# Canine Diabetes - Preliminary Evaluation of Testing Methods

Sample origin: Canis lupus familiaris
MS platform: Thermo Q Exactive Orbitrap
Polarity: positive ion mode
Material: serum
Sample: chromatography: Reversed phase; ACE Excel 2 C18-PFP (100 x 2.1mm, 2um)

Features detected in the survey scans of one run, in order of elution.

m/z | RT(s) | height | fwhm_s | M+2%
169.086 | 524 | 2.9e5 | 4 | -
79.018 | 525 | 2.9e5 | 5 | -
400.289 | 525 | 1.4e5 | 8 | -
167.557 | 525 | 8.8e4 | 5 | -
89.060 | 526 | 6.5e5 | 4 | -
208.190 | 526 | 3.7e5 | 5 | -
130.562 | 526 | 3.2e5 | 4 | -
171.101 | 526 | 2.9e5 | 5 | -
142.122 | 526 | 2.7e5 | 4 | -
144.039 | 526 | 2.7e5 | 5 | -
194.175 | 526 | 2.7e5 | 4 | -
121.557 | 526 | 2.6e5 | 4 | -
130.086 | 526 | 2.1e5 | 5 | -
111.080 | 526 | 2.1e5 | 5 | -
188.128 | 526 | 1.8e5 | 3 | -
142.572 | 526 | 1.6e5 | 4 | -
153.091 | 526 | 1.4e5 | 5 | -
101.096 | 526 | 1.3e5 | 4 | -
247.085 | 526 | 1.2e5 | 4 | -
125.096 | 526 | 1.2e5 | 6 | -
150.056 | 526 | 1.1e5 | 3 | -
459.256 | 526 | 9.9e4 | 5 | -
341.156 | 526 | 9.0e4 | 5 | -
282.010 | 526 | 6.3e5 | 5 | -
323.036 | 526 | 3.6e5 | 5 | -
316.211 | 526 | 3.0e5 | 3 | -
164.552 | 526 | 2.8e5 | 4 | -
166.086 | 526 | 2.2e5 | 3 | -
120.081 | 526 | 1.4e5 | 3 | -
247.001 | 526 | 1.3e5 | 5 | -
297.982 | 526 | 1.1e5 | 5 | -
217.133 | 526 | 1.0e5 | 4 | -
231.076 | 526 | 8.3e4 | 3 | -
281.058 | 527 | 2.5e5 | 4 | -
217.122 | 528 | 2.3e5 | 3 | -
209.128 | 528 | 9.7e4 | 4 | -
111.537 | 529 | 4.9e5 | 227 | -
79.018 | 529 | 3.0e5 | 4 | -
300.198 | 529 | 9.0e4 | 14 | -
329.156 | 530 | 2.8e5 | 4 | -
90.507 | 530 | 1.8e5 | 6 | -
183.101 | 530 | 1.5e5 | 4 | -
140.054 | 530 | 1.5e5 | 19 | -
83.517 | 530 | 2.2e5 | 6 | -
313.161 | 530 | 1.4e5 | 4 | -
444.316 | 530 | 1.2e5 | 8 | -
197.115 | 530 | 9.2e4 | 6 | -
174.049 | 531 | 2.1e5 | 3 | -
202.143 | 531 | 1.9e5 | 3 | -
285.130 | 531 | 1.5e5 | 4 | -
184.133 | 531 | 1.3e5 | 3 | -
211.132 | 531 | 9.8e4 | 5 | -
177.049 | 532 | 7.1e5 | 3 | -
156.536 | 532 | 5.5e5 | 3 | -
130.065 | 532 | 4.3e5 | 3 | -
79.018 | 532 | 2.8e5 | 4 | -
179.063 | 532 | 2.4e5 | 4 | -
341.156 | 532 | 1.5e5 | 7 | -
245.138 | 533 | 2.3e5 | 3 | -
73.532 | 533 | 1.3e5 | 12 | -
137.059 | 533 | 9.2e4 | 3 | -
251.125 | 533 | 1.6e5 | 6 | -
95.044 | 534 | 2.5e5 | 33 | -
83.517 | 534 | 2.3e5 | 4 | -
293.136 | 534 | 1.2e5 | 5 | -
217.107 | 535 | 6.0e5 | 4 | -
271.115 | 535 | 4.6e5 | 4 | -
234.133 | 535 | 1.8e5 | 4 | -
169.057 | 535 | 1.2e5 | 3 | -
253.177 | 536 | 2.2e5 | 3 | -
88.509 | 536 | 1.0e5 | 60 | -
280.175 | 536 | 9.1e4 | 4 | -
488.342 | 536 | 8.4e4 | 8 | -
309.226 | 537 | 2.7e5 | 6 | -
331.208 | 537 | 2.4e5 | 6 | -
326.253 | 537 | 1.1e5 | 6 | -
285.130 | 537 | 1.6e5 | 4 | -
153.054 | 538 | 4.1e5 | 6 | -
260.185 | 538 | 3.3e5 | 3 | -
129.127 | 538 | 2.0e5 | 6 | -
363.237 | 540 | 2.5e5 | 5 | -
90.507 | 540 | 1.9e5 | 11 | -
201.096 | 540 | 1.0e5 | 6 | -
221.609 | 540 | 3.6e5 | 5 | -
345.226 | 540 | 3.4e5 | 5 | -
102.006 | 540 | 3.0e5 | 30 | -
385.219 | 540 | 8.1e4 | 8 | -
207.159 | 541 | 5.1e5 | 3 | -
229.141 | 541 | 3.0e5 | 4 | -
224.185 | 541 | 2.4e5 | 3 | -
329.156 | 542 | 2.8e5 | 4 | -
102.532 | 543 | 6.3e5 | 338 | -
380.263 | 543 | 1.8e5 | 5 | -
171.005 | 543 | 1.4e5 | 217 | -
327.216 | 543 | 8.3e4 | 5 | -
133.088 | 544 | 6.2e5 | 4 | -
134.096 | 544 | 4.8e5 | 3 | -
130.065 | 544 | 3.7e5 | 5 | -
185.023 | 544 | 3.6e5 | 191 | -
79.018 | 544 | 3.1e5 | 8 | -
218.138 | 544 | 8.3e4 | 5 | -
106.065 | 544 | 8.2e4 | 3 | -
202.122 | 544 | 6.7e5 | 4 | -
226.107 | 544 | 3.8e5 | 3 | -
193.973 | 544 | 1.8e5 | 103 | -
186.018 | 544 | 1.8e5 | 230 | -
82.022 | 545 | 6.5e5 | 31 | -
102.061 | 545 | 3.0e5 | 108 | -
99.014 | 545 | 2.5e5 | 52 | -
83.517 | 545 | 2.3e5 | 4 | -
77.999 | 545 | 1.4e5 | 80 | -
91.504 | 545 | 1.0e5 | 24 | -
90.548 | 545 | 9.2e4 | 72 | -
363.237 | 546 | 1.8e5 | 3 | -
187.086 | 547 | 2.5e5 | 2 | -
73.532 | 547 | 1.4e5 | 6 | -
155.504 | 547 | 9.0e4 | 131 | -
146.499 | 547 | 8.2e4 | 35 | -
90.507 | 547 | 2.3e5 | 8 | -
277.104 | 547 | 9.9e4 | 9 | -
329.156 | 548 | 2.3e5 | 4 | -
102.142 | 548 | 8.9e4 | 6 | -
233.091 | 549 | 3.4e5 | 3 | -
182.081 | 549 | 1.6e5 | 4 | -
82.019 | 549 | 1.3e5 | 7 | -
183.138 | 549 | 1.0e5 | 12 | -
221.128 | 550 | 2.7e5 | 3 | -
269.136 | 550 | 1.4e5 | 12 | -
223.130 | 550 | 1.0e5 | 8 | -
177.127 | 551 | 2.1e5 | 4 | -
199.130 | 551 | 1.5e5 | 4 | -
516.298 | 551 | 9.8e4 | 4 | -
458.332 | 551 | 9.8e4 | 9 | -
82.022 | 551 | 5.3e5 | 4 | -
184.057 | 551 | 2.8e5 | 2 | -
195.138 | 551 | 2.7e5 | 3 | -
208.130 | 551 | 2.6e5 | 13 | -
83.517 | 551 | 2.2e5 | 10 | -
90.507 | 551 | 2.0e5 | 5 | -
167.070 | 551 | 1.8e5 | 3 | -
265.081 | 551 | 1.6e5 | 3 | -
73.532 | 551 | 1.4e5 | 5 | -
177.148 | 551 | 1.2e5 | 4 | -
441.245 | 551 | 1.0e5 | 6 | -
188.070 | 551 | 8.2e4 | 6 | -
186.149 | 552 | 2.0e5 | 12 | -
202.143 | 552 | 1.6e5 | 4 | -
120.081 | 552 | 8.2e4 | 3 | -
227.127 | 552 | 8.2e4 | 4 | -
171.101 | 553 | 5.2e5 | 4 | -
189.112 | 553 | 3.3e5 | 3 | -
175.573 | 553 | 3.2e5 | 3 | -
125.096 | 553 | 1.5e5 | 4 | -
268.085 | 553 | 1.2e5 | 3 | -
480.277 | 553 | 1.0e5 | 4 | -
143.552 | 553 | 9.6e4 | 2 | -
251.185 | 553 | 9.3e4 | 2 | -
209.117 | 553 | 8.6e4 | 4 | -
188.061 | 554 | 5.2e5 | 4 | -
242.047 | 554 | 4.5e5 | 5 | -
152.036 | 554 | 2.3e5 | 4 | -
144.081 | 554 | 1.6e5 | 6 | -
321.021 | 554 | 1.6e5 | 5 | -
160.075 | 554 | 9.4e4 | 3 | -
103.037 | 555 | 2.1e5 | 225 | -
143.031 | 555 | 1.6e5 | 4 | -
146.060 | 555 | 9.2e4 | 4 | -
502.357 | 555 | 1.1e5 | 7 | -
148.075 | 557 | 3.2e5 | 3 | -
279.120 | 557 | 2.5e5 | 5 | -
274.164 | 557 | 1.4e5 | 4 | -
147.062 | 557 | 1.0e5 | 4 | -
82.022 | 558 | 5.9e5 | 6 | -
205.060 | 559 | 1.2e5 | 3 | -
168.016 | 560 | 3.1e5 | 312 | -
144.559 | 560 | 8.6e4 | 5 | -
208.154 | 561 | 8.9e5 | 4 | -
170.553 | 561 | 8.4e5 | 3 | -
131.106 | 561 | 5.2e5 | 8 | -
88.076 | 561 | 2.3e5 | 56 | -
236.185 | 561 | 2.3e5 | 4 | -
156.067 | 561 | 2.2e5 | 5 | -
83.517 | 561 | 2.1e5 | 5 | -
73.065 | 561 | 2.1e5 | 8 | -
130.050 | 561 | 2.1e5 | 3 | -
222.169 | 561 | 1.2e5 | 5 | -
150.040 | 561 | 1.2e5 | 3 | -
220.136 | 562 | 3.9e5 | 3 | -
199.169 | 562 | 1.0e5 | 5 | -
462.266 | 562 | 9.6e4 | 6 | -
228.101 | 562 | 8.3e4 | 8 | -
82.537 | 563 | 3.5e5 | 9 | -
83.517 | 563 | 2.0e5 | 4 | -
251.125 | 563 | 1.6e5 | 8 | -
265.142 | 563 | 1.2e5 | 4 | -
211.169 | 563 | 1.0e5 | 3 | -
321.021 | 564 | 4.2e5 | 5 | -
362.047 | 564 | 2.1e5 | 5 | -
251.161 | 564 | 2.0e5 | 4 | -
244.985 | 564 | 1.0e5 | 6 | -
